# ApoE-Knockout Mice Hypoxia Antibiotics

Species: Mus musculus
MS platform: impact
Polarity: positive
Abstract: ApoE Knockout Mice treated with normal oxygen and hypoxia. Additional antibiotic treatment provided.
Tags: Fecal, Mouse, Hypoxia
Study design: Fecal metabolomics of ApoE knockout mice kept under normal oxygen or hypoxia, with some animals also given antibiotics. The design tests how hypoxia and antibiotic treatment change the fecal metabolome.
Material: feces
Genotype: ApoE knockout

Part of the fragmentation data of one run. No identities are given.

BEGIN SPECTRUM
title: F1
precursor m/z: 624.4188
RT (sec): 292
* 622.0287/10000
* 165.0912/5337
* 540.0059/1401
* 558.0164/592
* 166.0943/591
* 477.9915/568
* 475.9930/466
END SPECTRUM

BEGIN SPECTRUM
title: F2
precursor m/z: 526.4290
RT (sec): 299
* 184.0733/10000
* 104.1062/3896
* 133.0833/2009
* 524.3651/1936
* 124.9942/1666
* 186.0754/1422
* 89.0651/1103
* 327.2005/1030
* 98.9848/1005
* 341.3116/980
* 300.2888/931
* 123.1059/833
* 239.1159/784
* 297.1548/760
* 419.4434/760
* 155.0177/735
* 241.2794/735
* 467.2640/735
* 506.3561/735
* 466.2371/686
* 185.0726/662
* 350.3359/662
END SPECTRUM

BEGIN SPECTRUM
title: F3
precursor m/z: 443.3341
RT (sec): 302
* 443.3318/10000
* 176.9951/1000
* 261.1279/568
* 340.3224/464
* 165.0921/416
* 283.2627/392
* 121.1143/344
* 206.1138/344
* 284.2533/320
* 198.0492/312
* 300.2935/272
* 102.0931/256
* 147.1156/256
* 267.2581/256
* 120.9675/240
* 127.0678/240
* 138.0500/240
* 391.3409/240
* 166.0898/208
* 315.0226/208
* 340.2435/192
* 341.3309/192
END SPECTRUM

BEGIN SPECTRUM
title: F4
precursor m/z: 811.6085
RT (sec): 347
* 184.0736/10000
* 146.9816/1147
* 185.0772/1009
* 808.5812/515
* 625.5140/438
END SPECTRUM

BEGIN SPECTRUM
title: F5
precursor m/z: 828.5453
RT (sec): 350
* 184.0739/10000
* 146.9811/4153
* 645.4816/2534
* 184.0388/1410
* 647.4952/1371
* 648.4967/1181
* 515.2663/1105
* 239.2278/1067
* 282.2803/1067
* 771.4783/1067
* 215.1389/1047
* 769.4223/991
* 773.5190/991
* 305.9817/972
* 264.2730/952
* 623.4771/895
* 91.0580/876
* 147.1107/876
* 652.6207/857
* 769.4735/819
* 306.9833/743
* 646.4719/743
END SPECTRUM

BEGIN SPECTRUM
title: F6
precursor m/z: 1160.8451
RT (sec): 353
* 184.0734/10000
* 146.9826/3147
* 804.5469/2839
* 782.5702/2803
* 754.5303/1863
* 729.5354/1826
* 806.5724/1699
* 185.0774/1627
* 198.0904/1537
* 746.4666/1447
* 755.5352/1375
* 164.9945/1193
* 695.4639/1121
* 805.5347/1121
* 571.4594/1085
* 621.4831/1085
* 784.5794/1085
* 747.4888/1031
* 783.5774/1031
* 781.5580/977
* 696.4542/868
* 366.1364/850
END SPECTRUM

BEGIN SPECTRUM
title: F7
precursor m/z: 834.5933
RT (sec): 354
* 184.0741/10000
* 146.9827/1819
* 282.2815/1176
* 185.0746/1006
* 652.6204/973
* 653.6337/922
* 649.5068/905
* 648.4991/897
* 577.5198/677
* 654.6229/533
* 773.5223/533
* 832.5833/499
* 834.6028/491
* 647.5070/474
* 774.4969/465
* 264.2704/432
* 768.5367/423
* 670.6400/406
END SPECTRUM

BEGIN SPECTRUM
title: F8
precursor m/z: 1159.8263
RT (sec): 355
* 184.0738/10000
* 782.5662/2688
* 754.5347/2295
* 806.5594/2131
* 146.9802/2083
* 805.5508/2032
* 804.5455/1688
* 621.4791/1394
* 599.4979/1377
* 695.4615/1164
* 721.5026/1066
* 756.5394/1049
* 780.5468/1016
* 783.5800/901
* 745.4748/869
* 761.5721/853
* 185.0755/820
* 723.5012/820
* 758.5596/820
* 728.5096/770
* 768.5442/770
* 785.5562/754
END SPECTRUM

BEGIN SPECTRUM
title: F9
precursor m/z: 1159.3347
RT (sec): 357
* 184.0728/10000
* 782.5639/3628
* 146.9809/2264
* 754.5307/1898
* 804.5519/1829
* 745.4751/1519
* 746.4880/1477
* 783.5630/1434
* 780.5485/1406
* 728.5161/1196
* 185.0784/1125
* 621.4910/1125
* 599.5031/1083
* 755.5363/1027
* 571.4620/928
* 806.5632/858
* 805.5572/844
* 732.5438/759
* 695.4619/745
* 807.5599/717
* 721.4724/689
* 729.5240/675
END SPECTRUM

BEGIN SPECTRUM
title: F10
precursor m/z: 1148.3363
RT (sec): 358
* 184.0727/10000
* 754.5261/2893
* 804.5510/2656
* 146.9831/1958
* 755.5362/1572
* 782.5681/1572
* 723.4937/1469
* 695.4617/1246
* 572.4677/1232
* 745.4616/1127
* 806.5726/1127
* 729.5286/1098
* 780.5507/1098
* 86.0969/1009
* 783.5596/1009
* 697.4614/979
* 185.0782/964
* 723.4509/934
* 760.5874/934
* 805.5587/861
* 198.0924/771
* 721.4753/757
END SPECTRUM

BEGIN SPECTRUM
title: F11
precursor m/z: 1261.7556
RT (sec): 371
* 204.0866/10000
* 366.1395/9414
* 186.0759/3926
* 367.1429/1749
* 205.0881/1398
* 144.0654/1372
* 138.0523/1088
* 168.0660/812
* 126.0535/787
* 368.1328/787
* 572.5208/703
* 187.0678/602
* 554.5065/502
* 184.0735/460
* 127.0391/452
END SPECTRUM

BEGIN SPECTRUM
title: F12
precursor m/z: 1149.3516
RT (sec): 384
* 184.0734/10000
* 780.5533/2720
* 782.5620/1880
* 146.9802/1760
* 754.5376/1748
* 781.5534/1438
* 185.0777/1265
* 721.4756/1062
* 783.5626/955
* 759.5732/836
* 597.4855/811
* 758.5665/806
* 164.9934/722
* 760.5777/680
* 755.5363/632
* 723.4857/603
* 571.4669/507
* 761.5801/507
* 598.4883/495
* 756.5406/465
* 732.5533/447
* 572.4843/442
END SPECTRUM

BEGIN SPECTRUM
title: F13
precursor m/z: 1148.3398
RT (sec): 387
* 184.0733/10000
* 780.5486/2257
* 782.5658/1522
* 758.5654/1497
* 146.9827/1329
* 781.5545/1024
* 597.4846/815
* 754.5391/786
* 759.5635/723
* 760.5804/681
* 721.4758/652
* 783.5630/627
* 722.4819/531
* 724.4979/531
* 755.5415/506
* 599.5018/456
* 598.4908/426
END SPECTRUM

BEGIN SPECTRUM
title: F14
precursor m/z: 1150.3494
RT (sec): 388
* 184.0729/10000
* 780.5469/2661
* 146.9823/1924
* 782.5639/1898
* 781.5547/1373
* 758.5706/1148
* 783.5648/1061
* 597.4868/806
* 760.5836/745
* 185.0762/698
* 761.5839/624
* 721.4874/607
* 759.5767/559
* 723.4891/542
* 599.4999/511
* 754.5357/451
END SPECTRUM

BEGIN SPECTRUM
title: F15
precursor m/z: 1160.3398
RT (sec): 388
* 184.0736/10000
* 780.5507/5068
* 782.5649/3496
* 146.9815/3135
* 781.5526/3062
* 783.5649/2646
* 806.5652/2157
* 723.4890/1913
* 754.5308/1637
* 721.4779/1562
* 597.4842/1212
* 599.5034/1212
* 598.4877/1169
* 807.5752/1127
* 760.5836/1031
* 722.4752/1020
* 758.5694/999
* 784.5762/925
* 86.0963/648
* 768.5349/648
* 124.9994/638
* 185.0759/638
END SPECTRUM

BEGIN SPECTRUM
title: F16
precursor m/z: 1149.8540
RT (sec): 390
* 184.0739/10000
* 780.5488/2654
* 758.5657/1669
* 146.9805/1659
* 782.5643/1526
* 781.5546/1307
* 721.4772/1106
* 760.5830/1075
* 754.5332/789
* 783.5695/789
* 599.5040/745
* 784.5788/642
* 761.5845/629
* 185.0786/616
* 755.5390/607
* 759.5669/566
* 597.4850/558
* 723.4913/522
* 722.4832/482
* 598.4827/415
END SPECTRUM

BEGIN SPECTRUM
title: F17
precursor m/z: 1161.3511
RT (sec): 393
* 184.0731/10000
* 780.5532/4851
* 782.5630/3369
* 781.5533/2671
* 146.9823/2382
* 758.5670/1788
* 721.4802/1719
* 575.5010/1274
* 597.4873/1187
* 783.5666/1187
* 806.5651/1160
* 722.4802/1047
* 124.9984/1012
* 784.5833/1012
* 760.5783/977
* 185.0780/899
* 198.0869/890
* 599.5051/881
* 724.5029/794
* 723.4874/715
* 577.5173/558
* 785.5906/532
END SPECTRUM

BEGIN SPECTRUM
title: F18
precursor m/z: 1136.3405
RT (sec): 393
* 184.0735/10000
* 780.5494/2101
* 146.9812/1526
* 732.5557/1066
* 782.5697/995
* 754.5380/989
* 781.5510/743
* 760.5754/724
* 695.4698/718
* 758.5652/666
* 164.9947/556
* 598.4948/543
* 734.5570/524
* 86.0968/459
* 755.5308/414
END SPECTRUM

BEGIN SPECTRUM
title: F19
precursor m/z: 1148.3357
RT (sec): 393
* 184.0738/10000
* 780.5503/2808
* 782.5643/1525
* 781.5504/1329
* 758.5710/1204
* 721.4808/976
* 760.5784/956
* 146.9818/937
* 185.0781/917
* 754.5320/667
* 164.9967/545
* 597.4821/502
* 759.5734/478
* 783.5768/478
* 761.5876/463
END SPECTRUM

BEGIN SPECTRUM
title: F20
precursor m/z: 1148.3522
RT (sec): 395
* 184.0738/10000
* 780.5508/2654
* 758.5687/1626
* 782.5649/1503
* 781.5577/1183
* 759.5776/1021
* 597.4834/813
* 783.5633/801
* 721.4801/786
* 760.5854/767
* 185.0766/755
* 146.9802/747
* 722.4805/709
* 761.5854/597
* 754.5383/566
* 755.5380/443
END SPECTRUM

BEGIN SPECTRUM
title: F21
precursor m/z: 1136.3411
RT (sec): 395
* 184.0732/10000
* 780.5582/2644
* 185.0801/1643
* 783.5705/1631
* 146.9818/1465
* 758.5703/1453
* 782.5618/1405
* 755.5327/1345
* 732.5536/1202
* 721.4854/1143
* 723.4875/1036
* 781.5541/988
* 754.5338/917
* 759.5724/762
* 761.5892/762
* 756.5463/690
* 760.5806/690
* 597.4879/679
* 695.4498/559
* 782.4597/536
* 571.4629/524
* 723.3791/512
END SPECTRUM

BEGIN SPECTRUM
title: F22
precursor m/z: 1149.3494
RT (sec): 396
* 184.0730/10000
* 780.5485/2893
* 146.9814/1655
* 758.5722/1437
* 782.5645/1316
* 781.5526/1091
* 721.4748/1072
* 185.0771/876
* 597.4863/869
* 783.5659/839
* 722.4769/756
* 760.5798/734
* 599.4961/651
* 723.4954/568
* 754.5283/538
* 759.5660/500
* 761.5876/485
* 598.4924/410
END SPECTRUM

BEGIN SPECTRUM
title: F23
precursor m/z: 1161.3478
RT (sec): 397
* 184.0732/10000
* 780.5540/4287
* 782.5630/2556
* 721.4757/1858
* 146.9817/1799
* 781.5552/1527
* 783.5682/1403
* 723.4979/1212
* 758.5668/1072
* 597.4910/851
* 806.5679/807
* 598.4973/698
* 754.5332/668
* 760.5856/639
* 125.0002/632
* 722.4791/543
* 784.5745/514
* 577.5147/507
* 623.5041/470
* 724.4911/433
* 808.5817/433
* 794.5620/418
END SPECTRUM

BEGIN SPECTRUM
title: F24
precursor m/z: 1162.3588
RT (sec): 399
* 184.0732/10000
* 780.5511/3892
* 146.9817/3372
* 782.5621/2620
* 781.5527/2117
* 721.4779/2109
* 723.4930/1489
* 783.5708/1381
* 806.5737/1322
* 784.5894/1180
* 758.5632/1113
* 599.4974/929
* 185.0776/828
* 597.4846/737
* 808.5701/703
* 598.4834/636
* 198.0873/627
* 722.4824/611
* 724.5063/544
* 761.5812/544
* 772.5826/536
* 748.4867/527
END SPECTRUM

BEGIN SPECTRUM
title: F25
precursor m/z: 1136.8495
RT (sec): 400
* 184.0738/10000
* 146.9815/1534
* 780.5486/1265
* 781.5467/1130
* 185.0770/1096
* 758.5646/1079
* 754.5298/894
* 783.5640/793
* 597.4869/607
* 695.4660/582
* 782.5569/573
* 721.4794/548
* 724.4926/523
* 756.5521/506
* 164.9885/472
* 732.5558/472
* 186.0739/455
* 760.5757/455
* 733.5659/421
* 757.5398/405
END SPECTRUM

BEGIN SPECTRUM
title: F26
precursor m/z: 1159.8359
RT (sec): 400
* 184.0732/10000
* 780.5508/5518
* 782.5683/3389
* 146.9816/3184
* 781.5516/2646
* 721.4777/1866
* 723.4865/1643
* 597.4837/1328
* 783.5674/1188
* 599.5015/1096
* 758.5678/1096
* 784.5702/1086
* 722.4818/1031
* 598.4900/975
* 724.4874/966
* 86.0978/947
* 185.0762/910
* 760.5864/687
* 772.5885/631
* 807.5729/604
* 754.5372/594
* 577.5256/576
END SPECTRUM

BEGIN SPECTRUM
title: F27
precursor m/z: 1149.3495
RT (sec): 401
* 184.0737/10000
* 780.5546/2115
* 758.5641/1653
* 782.5615/1472
* 760.5830/1229
* 146.9812/1176
* 781.5552/1105
* 185.0770/943
* 597.4846/887
* 783.5734/853
* 721.4802/842
* 759.5732/691
* 723.4911/620
* 761.5928/563
* 722.4794/470
* 784.5735/410
END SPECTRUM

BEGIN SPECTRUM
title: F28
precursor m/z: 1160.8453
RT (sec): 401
* 184.0741/10000
* 780.5542/5029
* 782.5643/3694
* 146.9817/3101
* 781.5527/2162
* 783.5702/1880
* 721.4766/1824
* 597.4832/1616
* 722.4794/1231
* 758.5690/1194
* 784.5816/1194
* 723.4913/1100
* 185.0744/808
* 598.4860/808
* 575.5063/742
* 760.5815/705
* 785.5918/705
* 809.5815/620
* 86.0959/573
* 577.5228/555
* 806.5687/545
* 808.5756/536
END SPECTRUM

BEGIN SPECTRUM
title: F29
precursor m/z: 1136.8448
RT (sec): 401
* 184.0738/10000
* 782.5660/1621
* 721.4828/1562
* 146.9831/1493
* 780.5430/1351
* 732.5498/1222
* 758.5608/1222
* 185.0745/1163
* 600.5109/952
* 755.5381/905
* 695.4562/870
* 756.5566/811
* 783.5779/799
* 723.4875/729
* 784.5627/729
* 754.5362/717
* 597.4984/682
* 734.5653/682
* 781.5574/670
* 759.5732/635
* 760.5818/635
* 198.0854/623
END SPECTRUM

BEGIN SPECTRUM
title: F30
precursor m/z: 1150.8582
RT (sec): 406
* 184.0735/10000
* 780.5519/2107
* 782.5667/1582
* 146.9825/1487
* 760.5827/1385
* 781.5537/1327
* 758.5659/1274
* 783.5734/925
* 185.0774/771
* 723.4908/746
* 721.4785/712
* 759.5706/660
* 597.4852/528
* 761.5809/500
* 722.4805/482
* 124.9989/439
* 598.4872/421
END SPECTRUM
